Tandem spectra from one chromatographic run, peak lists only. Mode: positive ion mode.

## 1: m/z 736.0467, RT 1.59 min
112.0548:68 112.0765:62 131.0025:187 149.0149:265 167.0263:145 170.0139:66 287.9487:68 322.3060:85 377.0155:164 381.0251:64 475.9940:64 476.0941:68 497.0044:66 540.0083:155 542.0129:87 558.0498:66 572.7209:70 602.0403:139 622.0314:999 623.0269:205 644.0120:475 645.0046:137

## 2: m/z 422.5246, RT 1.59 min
116.9864:137 118.9991:154 131.0016:373 145.9741:137 149.0111:274 151.0101:115 164.0144:165 167.0236:417 224.9308:148 245.9677:126 247.9328:126 269.9365:126 306.9485:126 333.9499:143 349.1515:154 375.9744:126 377.0176:999 377.2248:132 377.4436:148 378.0292:181 386.0245:269 413.9966:126

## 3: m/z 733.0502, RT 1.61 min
82.9830:82 119.0003:65 131.0025:181 149.0131:445 263.9525:59 278.9520:67 287.9552:78 341.9541:72 355.8839:59 376.7066:78 377.0156:217 475.9914:114 501.9846:86 517.9982:89 540.0113:185 602.0140:82 622.0285:999 623.0387:198 641.0012:183 644.0111:495 645.0084:135 649.9938:99

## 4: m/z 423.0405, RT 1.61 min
86.9675:214 112.9926:420 131.0022:846 149.0133:869 159.0100:198 167.0223:732 177.8738:206 246.9232:366 255.8044:297 270.9854:236 276.9327:252 294.9561:244 346.9977:191 353.9541:313 354.9409:206 376.4319:214 376.6653:206 376.7237:221 376.9899:397 377.0232:999 407.0167:252 421.1281:229

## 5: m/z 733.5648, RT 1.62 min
131.0013:169 149.0185:62 167.0224:233 194.9030:57 269.9330:57 280.9881:57 289.9417:85 337.9950:104 351.9628:71 377.0178:498 377.1901:62 386.0423:71 397.0303:126 477.9997:64 479.0112:59 540.0046:137 602.0292:164 603.0261:67 622.0255:999 623.0265:109 640.9949:88 644.0108:342

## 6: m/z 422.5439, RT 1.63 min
131.0016:206 134.9996:110 149.0126:642 150.0126:171 167.0235:999 187.0314:141 191.9563:211 211.9163:146 227.2175:191 231.9499:120 244.9295:130 247.9391:181 271.9357:186 291.9421:191 299.9891:110 306.2072:146 351.9524:125 376.7775:120 377.0204:306 377.2308:141 384.0138:135 386.0139:125

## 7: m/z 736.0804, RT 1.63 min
131.0119:65 149.0128:160 163.0251:65 167.0228:150 190.0407:70 353.9586:139 377.0112:232 379.0293:86 386.0171:93 416.9423:67 458.3611:65 475.9961:65 520.0051:65 540.0114:100 602.0207:63 603.0370:93 613.9057:60 622.0262:999 623.0303:394 643.9495:90 644.0112:668 645.0135:102

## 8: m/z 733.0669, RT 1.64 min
131.0027:90 149.0168:279 167.0223:156 184.9601:63 247.9330:92 290.9275:68 348.6534:92 376.4523:86 377.0145:501 386.0254:102 423.0293:70 477.9983:63 515.8844:84 523.0005:70 540.0066:82 558.0248:72 561.9991:100 602.0344:115 622.0335:999 623.0287:100 644.0170:369 645.0178:168

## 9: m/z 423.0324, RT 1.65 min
118.9988:117 131.0020:182 149.0133:765 167.0225:117 208.9625:159 223.0453:98 229.9039:117 241.0571:126 243.9409:187 245.0367:121 297.3671:140 314.9774:121 327.3456:117 328.9943:173 336.9530:121 348.8087:126 351.3782:140 377.0213:999 380.1850:145 386.0259:210 393.9671:201 413.9729:131

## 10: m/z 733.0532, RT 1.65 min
115.0251:67 131.0020:143 149.0142:126 167.0212:90 191.9644:74 209.0328:95 244.9314:64 376.7457:74 377.0202:583 386.0152:105 397.0271:147 582.0147:128 602.0395:138 622.0267:999 624.0334:86 627.0386:64 640.9770:105 643.4966:64 644.0069:856 645.0231:124 645.4958:64 698.9929:74

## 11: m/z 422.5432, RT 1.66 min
131.0026:601 149.0095:536 167.0330:282 245.9378:311 268.9893:261 269.9328:413 309.9440:224 329.9544:195 331.9537:217 335.0545:232 348.9673:203 351.9621:203 353.9550:340 354.9771:253 377.0183:999 377.1433:261 377.3312:340 383.1031:203 384.1302:210 386.0176:203 397.0234:246 413.9723:261

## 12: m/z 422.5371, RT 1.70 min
119.0045:192 131.0002:552 149.0117:407 164.9882:95 167.0232:173 223.0458:126 224.9260:85 243.9419:85 246.9283:107 264.9346:85 278.7231:120 288.9305:95 297.2823:101 309.9648:91 322.0298:85 332.0986:104 336.9667:154 364.8867:101 377.0160:999 380.3386:101 393.9728:154 396.7852:145

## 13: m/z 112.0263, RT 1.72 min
82.9806:72 84.0141:389 93.0199:999 93.1177:69 98.0065:90 99.0192:203 109.0312:99 112.0295:150

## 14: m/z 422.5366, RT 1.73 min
112.9935:163 125.9895:141 131.0004:559 149.0089:999 167.0250:727 182.9700:152 194.9284:174 245.9346:147 258.1414:152 294.9406:157 328.0024:163 331.1535:206 331.9612:141 333.3905:190 348.7072:271 376.7858:179 377.0201:592 386.0323:185 388.0269:168 397.0284:293 414.9843:163 420.2328:201

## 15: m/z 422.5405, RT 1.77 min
98.9774:185 130.9996:150 137.0168:180 138.9881:203 149.0121:999 167.0233:383 185.0405:155 192.9319:168 223.0436:174 245.9336:215 247.9355:359 261.9377:150 291.9584:144 332.9348:251 336.9396:150 338.0033:185 341.9117:138 348.0093:150 376.7374:197 392.4709:227 397.0266:215 413.9716:257

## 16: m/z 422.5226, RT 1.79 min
82.9814:154 98.9754:245 131.0018:999 134.9944:143 149.0128:371 164.9601:171 167.0230:462 204.9316:166 212.9185:137 243.9364:166 270.9619:154 272.8499:154 290.9330:188 292.9213:137 298.9958:171 353.2332:148 373.9628:183 377.0102:188 377.2683:154 384.7426:154 386.0224:211 393.9713:183

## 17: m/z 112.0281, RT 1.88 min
75.0071:103 88.9513:100 93.0210:848 95.0832:72 99.0204:383 101.0271:51 106.0104:115 106.0266:100 112.0292:999

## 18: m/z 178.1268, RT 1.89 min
112.9895:272 113.0497:227 119.0026:522 119.0511:999 120.0506:375 131.0019:363 149.0134:976 165.9945:284 167.0195:942

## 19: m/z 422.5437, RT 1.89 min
100.9906:260 131.0026:869 134.9929:337 149.0129:999 167.0219:863 188.9698:221 196.9670:195 239.0813:162 247.9320:175 254.9555:156 301.1774:175 329.9524:156 332.9525:156 373.9704:162 374.0182:175 376.7431:357 377.0175:973 386.0245:454 387.0255:175 393.9805:234 398.0280:214 415.9806:162

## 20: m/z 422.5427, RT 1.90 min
112.9922:139 131.0017:999 149.0128:805 167.0196:194 203.9608:169 204.9746:174 214.0190:229 237.9904:194 249.9510:149 272.9462:199 274.9421:169 309.9874:184 330.0432:164 338.7179:184 355.9574:139 376.4645:149 376.7383:149 376.8252:253 377.0134:691 386.0278:179 388.4563:139 411.7135:184

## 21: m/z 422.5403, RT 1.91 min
131.0021:618 149.0091:859 167.0194:211 208.9644:107 225.9379:115 229.9226:170 246.9230:192 247.9256:115 276.9202:122 290.9255:104 311.0008:100 329.9666:174 331.9557:178 341.9404:141 343.1148:126 373.9688:303 375.2319:159 377.0190:999 377.2315:122 386.0312:166 412.9898:126 417.9733:100

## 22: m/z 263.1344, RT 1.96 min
239.0410:49 253.0234:46 257.9105:49 261.1322:999 263.1354:366

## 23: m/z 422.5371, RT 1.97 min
112.9897:434 131.0040:851 149.0122:999 167.0146:391 189.9371:278 238.8370:330 247.9284:443 248.9207:269 257.9973:313 289.9494:452 297.9994:252 307.8534:278 316.9557:269 333.9492:252 341.1158:391 373.9655:408 376.4496:295 376.7050:348 377.0161:660 386.0120:469 397.0285:295 415.9983:278

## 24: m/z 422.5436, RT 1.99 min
98.9784:141 131.0015:449 133.0027:172 149.0133:999 150.0139:227 153.0054:323 164.9608:141 166.9973:151 167.0261:151 208.9724:151 247.9343:166 257.9238:136 310.0161:126 314.8712:151 332.9999:146 358.0133:131 375.8319:172 376.4302:212 377.0172:686 393.9676:151 412.0009:151 420.2971:161

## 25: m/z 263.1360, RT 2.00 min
149.0467:50 230.9461:47 239.9028:43 255.1338:45 261.0942:72 261.1309:999 263.1382:236

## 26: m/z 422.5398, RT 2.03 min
112.9913:363 131.0020:559 149.0115:999 166.9485:166 167.0237:624 227.1986:196 268.9439:172 270.9016:208 273.9944:262 286.9426:196 296.8279:196 311.9508:238 329.0293:172 335.9338:184 347.3470:196 374.0274:166 376.4447:166 377.0199:969 386.0215:696 387.0299:172 397.4693:208 415.9639:232

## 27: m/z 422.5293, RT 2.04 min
112.9895:242 116.9849:198 131.0012:698 132.0015:191 146.9462:235 149.0119:646 161.9880:235 167.0240:529 201.9791:198 245.9404:463 260.0554:338 265.9507:184 318.0038:235 318.2445:206 324.9718:250 329.9470:213 345.9308:323 368.8313:191 377.0206:999 386.0054:206 397.0343:382 413.9761:250

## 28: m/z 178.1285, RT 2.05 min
91.0530:176 102.9698:176 119.0032:115 119.0491:653 149.0137:752 151.0343:165 167.0208:999

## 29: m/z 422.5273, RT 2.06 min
112.9930:232 131.0021:823 149.0127:999 165.9377:197 167.0246:703 190.9164:204 212.9165:211 223.0528:295 245.9381:380 246.9209:345 248.8781:183 264.9644:197 269.9269:204 289.9425:331 313.2131:281 361.9713:211 377.0135:830 377.1408:239 377.2935:239 379.0170:190 396.3214:204 413.9952:380

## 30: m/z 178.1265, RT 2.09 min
92.9485:159 119.0487:999 120.0515:307 125.9626:233 128.0659:116 131.0000:184 149.0112:515 150.0985:184 167.0262:570 168.0197:141 171.0030:172 172.0336:270

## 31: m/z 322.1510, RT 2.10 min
188.9817:85 197.0184:75 213.1417:88 234.9927:85 246.9932:154 268.9846:72 280.1755:100 303.1420:999 303.2192:90 304.1474:100 322.1535:263

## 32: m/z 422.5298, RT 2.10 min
93.0692:207 100.9913:200 105.0681:259 130.9994:363 149.0136:999 167.0228:348 169.0311:252 171.0097:229 185.0303:222 223.0655:252 223.1988:237 230.0807:229 239.1617:207 287.9487:207 297.9487:237 317.9983:259 351.9608:252 376.7574:200 377.0221:992 386.0211:377 397.0229:451 398.9779:215

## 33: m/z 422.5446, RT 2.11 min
131.0005:999 149.0104:815 166.9768:190 167.0231:357 169.0236:190 179.9731:167 183.9553:296 195.9094:173 212.9222:223 243.9424:541 247.9343:229 269.9459:212 282.0485:179 287.9485:184 319.8668:173 333.9483:251 354.9536:285 376.7267:179 377.0161:647 386.0268:335 393.9660:234 397.0374:223

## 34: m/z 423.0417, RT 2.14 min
83.0454:79 103.0374:79 115.0349:127 119.0019:75 131.0055:127 149.0146:332 167.0258:110 168.0191:89 171.0244:120 227.9219:103 237.0185:133 248.9990:127 267.9447:75 288.9738:99 292.9215:82 294.9544:96 306.8612:99 332.9408:89 376.7099:75 377.0202:999 395.0529:123 397.0239:188

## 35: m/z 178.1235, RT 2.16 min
82.9758:80 91.0524:78 100.9911:78 119.0473:189 128.9507:64 134.9981:38 149.0130:85 151.9690:104 155.0322:38 167.0220:115 167.0555:78 178.1244:999

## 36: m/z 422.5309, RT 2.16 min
115.0385:112 131.0033:311 149.0115:999 167.0243:389 169.1178:117 184.8841:108 222.9850:186 247.9356:151 248.9151:117 264.8810:108 292.0562:112 309.9601:151 326.9993:121 334.9335:108 343.2885:138 377.0158:463 377.2192:277 386.0165:182 405.2430:134 411.9750:112 413.9758:125 415.9712:112

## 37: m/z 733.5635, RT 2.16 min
131.0002:215 149.0140:282 167.0231:115 185.0340:137 246.9184:125 253.1182:72 376.0311:95 376.4280:82 377.0147:562 385.4310:92 386.0267:200 477.9901:207 522.0022:82 540.0059:230 582.0286:85 602.0153:420 622.0277:999 623.0289:145 624.0395:82 637.9514:77 644.0084:714 645.0391:75

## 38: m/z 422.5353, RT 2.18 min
112.9965:167 131.0031:497 149.0112:229 167.0211:464 168.0295:124 169.0184:177 189.0263:167 216.9221:120 223.0545:120 250.8840:177 269.9279:120 311.9608:163 327.9515:158 328.7867:143 376.2382:120 377.0241:999 377.6541:205 381.8418:158 386.9738:143 388.0085:120 405.2755:134 413.9786:148

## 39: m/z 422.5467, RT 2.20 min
100.9904:130 112.9901:215 131.0028:719 132.0065:140 149.0141:664 167.0215:999 177.9919:130 238.9691:130 244.9144:160 252.9252:135 271.9329:125 279.0757:120 318.7014:170 331.2161:135 339.2337:150 353.9482:170 366.6979:140 367.0183:135 376.6785:150 377.0199:924 386.0262:300 395.9590:145

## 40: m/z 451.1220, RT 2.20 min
95.0488:70 131.0047:112 149.0055:102 164.9881:61 191.0261:70 214.9546:77 222.9925:51 232.9604:64 237.9008:58 238.1828:70 241.0002:109 262.8379:77 269.0466:70 275.0141:90 291.9367:122 295.0719:61 305.9137:51 328.0010:112 331.1737:109 372.1389:61 415.9989:115 451.1249:999

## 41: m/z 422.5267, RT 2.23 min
74.9747:226 112.9908:206 131.0016:326 149.0122:999 167.0251:786 209.0060:233 241.1364:333 247.9294:326 255.0763:253 265.9440:280 287.9452:253 291.9364:360 313.9518:206 331.9505:260 339.1990:246 344.2324:280 353.9507:326 377.0156:713 378.1022:253 379.1823:226 382.3516:260 393.9802:559

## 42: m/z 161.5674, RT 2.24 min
77.0059:151 79.0054:188 104.0293:160 115.9645:82 126.0254:137 126.0461:697 131.0526:170 135.0471:307 139.0516:999 139.9819:128 147.9188:78 147.9305:101 148.0573:440 149.0539:151 151.0317:105 159.9305:137

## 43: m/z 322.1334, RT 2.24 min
109.0991:45 115.0708:47 133.0026:63 136.9294:56 149.0100:75 190.9513:89 225.0668:45 227.0222:47 228.9844:45 236.0232:80 246.9854:89 251.0845:49 258.9465:59 262.1353:127 264.8742:71 264.9986:73 277.0997:47 279.1515:45 302.9912:42 303.1327:56 319.1431:47 320.1398:999

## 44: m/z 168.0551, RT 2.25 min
84.9597:268 102.9443:60 116.9649:103 122.0400:108 124.0824:76 131.0119:73 132.8504:43 139.0585:119 139.9848:84 143.9976:146 148.0604:176 151.0229:76 151.0951:97 162.9897:62 165.0703:57 168.0541:999

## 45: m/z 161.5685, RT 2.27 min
112.0286:350 125.0030:371 126.0454:361 127.0308:309 133.0290:237 135.0291:175 135.0498:371 139.0548:999 139.9756:268 148.0571:803 149.0588:433 151.0479:165

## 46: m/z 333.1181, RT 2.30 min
161.0172:27 170.9078:22 221.0782:21 223.0161:22 239.0177:29 240.9975:31 241.0552:39 261.0254:36 275.1129:107 285.0185:20 287.0551:25 288.9540:29 306.0211:22 328.8802:27 331.1985:39 333.1151:999

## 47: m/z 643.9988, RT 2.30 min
82.9477:704 149.0151:681 149.0761:477 206.9225:545 214.0913:681 247.9283:500 287.0025:727 349.0645:591 395.1497:500 411.1811:817 413.2668:522 439.1956:658 493.8346:658 514.9476:522 518.5075:500 533.1657:568 541.9891:591 560.8560:568 618.9693:658 619.5070:658 622.0265:727 641.2354:999

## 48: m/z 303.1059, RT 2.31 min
89.0612:343 121.0641:206 198.9753:264 207.0589:372 220.8951:186 245.0504:245 257.9947:157 297.0541:274 301.1455:166 303.1062:999

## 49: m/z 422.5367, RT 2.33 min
84.9610:123 112.9873:171 116.9828:115 131.0013:330 149.0137:450 167.0244:720 168.0256:115 169.0244:127 190.0308:119 269.9351:111 290.7578:131 291.9395:231 296.9919:115 329.9555:111 331.9506:243 349.0304:187 369.1064:143 376.6593:179 377.0175:999 377.4172:127 386.0146:223 411.9847:135

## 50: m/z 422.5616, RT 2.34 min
86.9708:164 131.0005:497 149.0144:876 167.0213:491 171.0143:234 175.1481:187 193.0011:286 200.8950:164 223.0548:187 246.9223:205 247.9351:222 248.9153:327 255.0347:169 310.9253:205 312.0018:187 346.9734:199 351.9590:210 377.0173:999 377.6734:181 397.0198:321 415.2107:205 418.9749:210

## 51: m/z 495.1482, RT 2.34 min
131.0018:73 134.9962:59 187.9654:54 195.0693:52 226.9389:61 238.9612:57 239.0875:61 306.9453:78 312.9494:47 331.3915:61 334.9481:64 335.1119:68 354.8730:59 370.8065:47 375.1910:111 376.1948:52 397.0136:50 410.9977:76 411.2056:47 439.2432:61 449.5026:61 495.1505:999

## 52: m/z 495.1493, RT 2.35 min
111.0408:38 115.0360:35 129.0691:41 177.1219:51 182.9437:57 239.0855:34 252.8900:50 287.1430:55 342.9754:41 360.3802:47 374.0909:44 375.1989:122 375.3003:51 376.2046:60 388.9952:39 403.0180:45 410.4631:60 437.9325:35 477.2008:54 493.0679:39 493.1407:127 495.1477:999

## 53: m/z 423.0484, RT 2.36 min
125.9918:226 127.9889:226 131.0037:458 149.0128:375 167.0229:601 194.9701:160 242.9245:177 243.9412:243 245.9449:226 247.9364:221 249.9460:215 250.9386:254 254.9109:166 254.9314:254 308.0016:166 329.9637:177 376.4655:375 376.6792:193 377.0181:999 385.4714:193 386.0367:177 397.0732:199

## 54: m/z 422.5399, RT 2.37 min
112.9909:218 131.0023:436 148.9674:310 149.0112:900 167.0220:549 211.9001:183 220.9839:197 223.9341:197 224.9887:183 243.9462:246 245.9346:528 247.9272:218 286.9910:225 289.9451:302 329.9515:246 355.1639:190 375.3473:197 377.0176:999 386.0225:872 391.9988:211 397.0197:253 413.9720:260

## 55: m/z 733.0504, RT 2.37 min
131.0034:363 149.0107:379 223.0480:109 311.9466:93 344.8257:91 376.4649:119 376.7614:99 377.0178:675 377.1313:86 378.0089:119 386.0233:112 413.9741:109 540.0027:93 541.0052:104 542.0073:99 602.0171:332 622.0346:999 623.0210:215 641.0355:127 641.5001:101 644.0173:524 645.0084:176

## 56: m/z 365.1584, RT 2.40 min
363.1637:999 365.1583:361

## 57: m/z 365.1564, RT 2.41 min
363.1629:926 365.1585:999

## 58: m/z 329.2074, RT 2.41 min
89.0593:856 90.0621:46 133.0855:999 134.0903:74 177.1121:291 178.1155:60 221.1397:42 239.1489:54 283.1749:76 327.2014:730 329.2066:57

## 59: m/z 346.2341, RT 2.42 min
89.0593:402 133.0857:428 134.0912:62 177.1124:232 239.1506:49 327.2015:999 328.2052:237 329.2040:46 344.2280:51

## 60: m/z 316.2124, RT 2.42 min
81.0712:47 82.9786:47 102.0900:468 103.0403:92 116.0399:76 123.1151:202 124.1161:74 141.1273:63 148.0584:74 184.1743:55 206.9640:68 226.9773:66 227.2007:74 239.9802:79 242.9451:74 259.1478:68 260.9629:87 279.8367:53 291.0862:47 316.2138:999

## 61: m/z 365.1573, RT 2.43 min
305.1577:151 363.1629:999 365.1575:319

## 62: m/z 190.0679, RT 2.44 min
125.0241:90 139.0555:64 146.9812:80 148.0569:90 161.0648:543 163.0347:148 165.9899:67 167.9778:84 168.0523:347 190.0676:999

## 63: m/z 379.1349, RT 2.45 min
137.1022:41 189.0414:64 207.0522:41 221.0701:43 233.0793:52 245.9378:48 249.0452:48 250.9547:45 251.0821:140 261.9564:41 277.1012:64 314.0721:43 319.1412:107 320.1337:60 321.1226:65 322.1299:45 349.8944:50 377.1406:999 379.1367:574

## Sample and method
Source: Homo sapiens
MS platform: maXis
Study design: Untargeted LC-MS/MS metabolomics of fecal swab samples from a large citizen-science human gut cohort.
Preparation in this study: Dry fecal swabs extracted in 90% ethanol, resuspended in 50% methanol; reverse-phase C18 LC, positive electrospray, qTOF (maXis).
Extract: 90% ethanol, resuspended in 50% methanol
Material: feces
Study: AmericanGut3K dataset
